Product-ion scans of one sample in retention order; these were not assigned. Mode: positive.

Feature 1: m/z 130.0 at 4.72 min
strong (>30%): 50.3 84.3 116.9
medium (5-30%): 117.9

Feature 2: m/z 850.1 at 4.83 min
strong (>30%): 114.1 310.9 808.0
medium (5-30%): 102.4 236.9 283.0 317.9 344.8 451.9 461.0 472.0 497.2 500.8 523.9 540.6 565.9 584.0 588.1 646.1 654.7 666.6 670.5 696.0 696.3 697.7 733.6 735.7 741.3 744.0 769.7 775.7 804.8 809.0 810.1 812.2 848.4

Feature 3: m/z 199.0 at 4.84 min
strong (>30%): 98.0 113.1 121.0 139.0 156.3 157.0 159.0 175.0 195.0
medium (5-30%): 69.6 79.6 88.4 96.2 100.0 105.2 116.9 120.9 121.2 122.9 128.1 129.1 134.9 137.0 141.0 145.0 151.0 157.0 158.0 167.0 167.1 168.9 170.1 176.0 177.0 178.0 197.1

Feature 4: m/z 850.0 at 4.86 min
strong (>30%): 149.9 632.7 641.7 676.0 696.0 709.3 808.0 809.0
medium (5-30%): 165.0 288.3 294.0 299.9 347.0 359.9 394.7 409.2 450.0 482.0 506.2 532.8 566.9 572.9 620.8 636.0 646.7 651.2 659.7 660.7 667.7 670.7 673.1 677.1 697.8 716.7 805.1 810.0

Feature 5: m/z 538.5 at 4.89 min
strong (>30%): 182.6 245.0 339.5 395.5 395.5 424.5 442.5
medium (5-30%): 95.0 109.0 151.0 173.1 178.0 181.0 182.0 189.0 192.0 198.0 216.9 256.5 302.5 313.0 320.5 321.9 340.9 345.5 348.5 349.0 368.5 374.8 381.1 451.9 452.9 453.9 454.9 460.5 485.9

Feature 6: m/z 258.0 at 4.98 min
strong (>30%): 49.3 62.3 75.8 105.1 146.0 161.9 174.6 174.9 177.1 182.1 185.9 190.9 198.9 198.9 199.9 206.4 215.0 216.9 219.0 236.9 238.9 253.0
medium (5-30%): 51.1 162.0 175.0 202.9 214.0 217.9 218.9 234.9 235.0 235.9 238.4 239.7 249.0 258.0

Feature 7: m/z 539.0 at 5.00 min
strong (>30%): 312.5 348.5 382.9 395.5 424.5
medium (5-30%): 125.7 151.0 169.0 170.0 190.4 216.0 238.0 250.9 259.0 266.9 294.9 315.6 329.9 330.6 339.5 340.0 368.5 369.0 377.5 386.5 396.0 404.5 418.9 420.2 425.0 427.5 442.5 451.5 483.0 534.5 537.3

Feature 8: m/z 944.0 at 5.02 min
strong (>30%): 234.5 319.9 713.7 798.6 883.0 944.0
medium (5-30%): 111.0 212.3 322.1 358.1 362.2 380.9 438.6 442.9 475.9 480.5 646.7 662.7 671.8 698.7 704.1 740.1 740.3 749.6 781.6 782.2 794.6 797.8 803.0 812.7 823.7 868.7 871.2 903.0 924.7 944.2

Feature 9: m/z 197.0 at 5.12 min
strong (>30%): 95.5 119.8 121.0 121.3 137.1 139.0 141.0 155.0 157.0 159.0 175.0 176.0 177.0
medium (5-30%): 50.4 59.8 91.2 99.2 104.2 128.9 130.6 134.9 140.0 161.3 161.9 163.5 169.0
weak (<5%): 137.9

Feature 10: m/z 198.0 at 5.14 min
strong (>30%): 128.7 139.0 153.0 157.0 158.0 175.0 177.0
medium (5-30%): 47.1 59.1 60.6 71.9 78.9 106.9 107.4 110.1 120.0 123.0 128.1 134.9 140.0 141.0 144.0 150.9 153.5 156.4 159.0 159.3 159.4 160.3 162.0 169.1 176.0 176.9 177.0 193.0 194.9

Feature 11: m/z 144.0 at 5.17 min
strong (>30%): 56.7 98.0 122.0 134.0
medium (5-30%): 125.0 135.8 136.3

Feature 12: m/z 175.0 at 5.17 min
strong (>30%): 67.9 74.1 87.1 98.0 98.0 108.5 116.9 120.9 122.9 139.0 146.2 152.9 156.1 157.0 157.0 159.0 172.9 175.0
medium (5-30%): 75.6 93.1 140.1 144.0 148.1 149.5 155.0 163.4 173.3

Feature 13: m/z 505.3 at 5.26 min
strong (>30%): 505.3
medium (5-30%): 72.6 99.2 177.1 195.1 217.3 254.0 256.4 270.1 294.2 306.9 307.9 313.2 314.9 325.0 330.4 332.2 374.8 382.8 386.8 392.5 399.3 399.8 400.8 410.8 412.1 418.8 420.8 424.2 426.8 429.9 437.0 445.8 446.9 486.3 505.4

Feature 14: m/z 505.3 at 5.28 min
strong (>30%): 505.3
medium (5-30%): 56.7 100.5 230.1 240.9 260.1 267.3 272.9 316.8 320.9 324.1 324.9 326.9 342.2 354.8 364.3 365.3 368.9 370.8 376.0 382.9 385.6 387.2 388.2 389.3 392.8 426.8 429.5 438.3 447.3 472.8 489.8 490.8 499.2 502.9 505.4

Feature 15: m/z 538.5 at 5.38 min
strong (>30%): 102.0 135.3 151.0 223.9 229.9 239.0 247.9 249.0 286.9 312.5 313.5 319.9 321.5 329.5 331.0 332.7 339.5 341.9 377.5 382.3 388.9 390.9 391.4 393.9 394.8 395.5 396.2 413.0 447.1 451.5 452.0 454.0 485.4 500.8 525.0 535.3

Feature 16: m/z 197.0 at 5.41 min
strong (>30%): 139.0 141.1 157.0 175.0 177.0
medium (5-30%): 53.8 76.6 84.1 87.2 97.0 98.2 100.6 101.0 106.9 121.0 121.1 121.9 122.6 123.0 127.0 130.3 131.0 134.9 140.0 141.0 151.3 158.0 159.0 164.0 174.9 175.2 176.0 177.3 184.0 193.0
weak (<5%): 125.9

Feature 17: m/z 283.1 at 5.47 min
strong (>30%): 96.2 119.1 147.0 151.0 184.9 199.0 208.9 216.9 232.9 234.9 244.9 259.9 265.3
medium (5-30%): 128.8 141.0 218.9 240.2 243.2 273.1

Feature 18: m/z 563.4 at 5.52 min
strong (>30%): 563.4
medium (5-30%): 104.9 124.3 191.1 274.8 288.9 346.9 348.9 367.8 374.8 381.7 389.2 395.5 403.7 410.1 410.8 418.3 436.2 448.5 449.6 450.8 466.0 471.9 486.3 519.2 532.6 534.7 535.3 553.4 553.7 560.0 561.3 561.6 563.5

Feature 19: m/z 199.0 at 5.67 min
strong (>30%): 68.1 105.1 107.0 107.1 114.0 121.0 139.0 141.0 157.0 159.0 159.0 169.1 175.0 175.0 176.0 176.0 177.0 191.0
medium (5-30%): 64.9 66.0 123.9 125.5 125.8 134.9 141.0 142.0 163.7 170.1 178.1 181.2

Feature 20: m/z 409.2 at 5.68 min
strong (>30%): 409.2
medium (5-30%): 56.8 99.4 126.7 151.0 162.5 166.8 175.0 200.9 203.1 226.9 226.9 231.0 234.6 252.9 253.5 263.2 264.6 269.9 285.0 289.0 295.2 298.9 306.9 311.9 312.9 314.9 318.9 319.9 319.9 338.9 352.5 352.9 359.3 362.1 375.2

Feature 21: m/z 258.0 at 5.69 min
strong (>30%): 84.6 98.8 112.9 121.1 125.1 135.6 149.0 158.9 180.0 180.9 188.0 194.1 198.9 201.9 205.0 216.9 217.9 224.9 234.9 235.9 236.9 253.0
medium (5-30%): 48.9 84.9 90.8 124.8 146.0 189.0 194.9 219.1 235.2
weak (<5%): 253.7

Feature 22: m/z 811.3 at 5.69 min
strong (>30%): 425.1 426.1
medium (5-30%): 53.3 294.9 427.1 516.8
weak (<5%): 176.2 269.2 322.7 347.8 356.2 374.6 380.2 423.9 428.2

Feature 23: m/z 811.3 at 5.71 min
strong (>30%): 425.1
medium (5-30%): 426.1 427.1
weak (<5%): 428.1

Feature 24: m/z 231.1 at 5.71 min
strong (>30%): 93.1 111.0 119.1 121.0 121.1 127.0 130.9 137.0 149.0 171.1 177.4 182.9
medium (5-30%): 49.9 59.2 76.5 86.1 89.9 91.1 92.1 115.1 120.7 121.1 122.1 125.0 128.1 129.0 133.0 133.5 159.0 163.0 185.9 186.9 189.0 191.9 198.0 206.3

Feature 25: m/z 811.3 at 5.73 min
strong (>30%): 425.1 426.1
medium (5-30%): 418.9 427.1 428.1
weak (<5%): 161.5 322.7

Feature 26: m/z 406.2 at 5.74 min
strong (>30%): 75.9 105.1 119.0 121.1 138.2 170.1 193.1 224.9 229.1 231.7 232.9 244.9 257.5 277.1 282.9 283.1 285.0 288.0 289.1 318.9 357.2 392.1
medium (5-30%): 106.1 308.6 360.2

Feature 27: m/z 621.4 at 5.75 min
strong (>30%): 409.2 410.2 621.4
medium (5-30%): 86.2 125.1 165.0 190.0 195.5 226.9 233.3 236.6 259.1 311.9 319.2 319.9 358.8 406.6 410.2 411.2 423.9 470.0 489.3 514.7 516.8 517.8 573.2 577.1 585.1 614.4 621.5 621.8
weak (<5%): 218.2 243.4

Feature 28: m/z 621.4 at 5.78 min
strong (>30%): 621.4
medium (5-30%): 121.1 193.1 215.0 249.1 252.9 295.2 325.3 368.9 382.2 404.2 406.6 409.2 409.3 410.4 435.8 473.9 499.3 505.0 509.1 513.8 525.9 531.8 541.7 547.7 555.2 558.8 576.1 612.1 615.6 616.5 621.6
weak (<5%): 395.7 433.2 621.5

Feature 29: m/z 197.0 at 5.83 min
strong (>30%): 157.0 175.0
medium (5-30%): 58.7 86.3 102.0 115.6 121.0 122.9 127.1 139.0 140.0 141.0 141.8 158.0 169.0 169.1 170.0 177.0 193.0

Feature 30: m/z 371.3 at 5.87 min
strong (>30%): 266.0 268.3 269.3 290.0 297.9 324.2
medium (5-30%): 52.2 53.5 65.8 111.1 112.9 119.1 121.1 125.4 126.6 132.3 185.0 194.1 216.1 217.7 230.9 245.1 260.8 268.3 272.1 281.9 285.1 291.9 310.9 328.3 334.1 351.1 352.9 354.9 356.9 369.2

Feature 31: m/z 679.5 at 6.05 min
strong (>30%): 68.2 353.2 375.1 408.8 677.5 679.5
medium (5-30%): 114.0 181.1 210.8 278.6 400.9 407.2 421.2 437.2 453.2 474.8 476.0 494.8 513.4 513.8 534.8 603.4 631.2 633.9 636.7 675.0 677.4 679.5

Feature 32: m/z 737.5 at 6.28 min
strong (>30%): 737.5
medium (5-30%): 90.3 102.2 271.9 287.1 302.2 388.9 394.9 399.8 435.4 456.7 463.6 486.8 494.8 514.8 552.8 579.7 603.0 613.7 615.8 618.2 700.5 735.5

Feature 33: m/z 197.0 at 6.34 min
strong (>30%): 49.3 116.9 122.9 138.9 143.9 152.0 153.0 153.5 157.0 168.2 169.0 172.6 175.0 193.0
medium (5-30%): 109.4 137.0 140.0 158.5 193.2

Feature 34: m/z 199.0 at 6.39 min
strong (>30%): 90.9 123.1 139.0 144.1 157.0 175.0 177.0
medium (5-30%): 80.4 114.1 118.9 120.9 121.0 121.2 122.9 124.0 134.9 141.0 146.8 150.9 155.7 157.0 157.0 158.0 159.0 179.3 195.0
weak (<5%): 157.8

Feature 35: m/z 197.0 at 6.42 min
strong (>30%): 95.0 116.9 139.0 141.0 157.0 159.0 160.2 175.0 176.0 177.0 186.9
medium (5-30%): 49.7 109.7 123.0 134.9 157.0 177.0
weak (<5%): 190.3

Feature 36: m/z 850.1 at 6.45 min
strong (>30%): 89.5 130.7 221.9 294.9 336.7 357.9 360.0 434.3 457.9 462.0 557.8 564.0 583.5 623.3 676.0 693.3 801.6 807.7 808.0 809.0
medium (5-30%): 459.4 465.9 550.9 584.0 588.8 605.5 656.0 694.0 700.8 701.3 730.7 746.1 773.4 788.5 809.0 813.6

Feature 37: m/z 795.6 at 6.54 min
strong (>30%): 92.7 168.9 454.8 537.5 580.8 614.7 620.9 793.5 795.5 795.7
medium (5-30%): 211.2 226.9 328.3 387.0 412.9 500.8 529.3 537.3 537.5 538.5 580.7 586.7 592.3 597.8 611.1 615.5 617.2 652.4 652.8 664.2 664.7 719.5 733.0 733.7 742.4 793.6

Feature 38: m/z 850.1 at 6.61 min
strong (>30%): 90.8 248.9 287.0 299.0 313.3 338.9 348.3 349.2 435.2 488.9 511.3 551.3 573.1 604.3 672.7 676.0 692.2 696.2 704.7 739.7 808.0 809.0 809.0 810.0 846.5
medium (5-30%): 192.1 207.9 450.9 618.1 626.0 648.7 652.7 662.4 671.8 707.1 810.8

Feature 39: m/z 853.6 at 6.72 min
strong (>30%): 552.3 809.0 853.6
medium (5-30%): 156.1 178.0 226.9 271.2 281.1 304.9 354.6 442.9 450.8 451.2 488.8 545.0 565.2 566.8 585.7 593.3 602.8 605.7 656.0 665.4 676.0 685.7 686.7 710.1 712.7 723.8 732.7 793.5 808.0 832.6 853.2 853.5 853.7

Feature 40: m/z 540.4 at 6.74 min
strong (>30%): 123.1 283.3 340.3
medium (5-30%): 50.9 81.1 91.4 102.1 103.1 123.1 128.1 136.9 151.0 166.2 166.8 173.1 213.2 242.9 271.1 300.3 309.2 327.1 330.5 335.1 339.5 341.3 363.2 377.5 386.5 395.5 402.9 403.2 424.5 451.5 454.0 540.3 540.4

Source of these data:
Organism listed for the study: Actinomyces
Mass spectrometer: maXis
Study: ICBG Stuffs Upload
MassIVE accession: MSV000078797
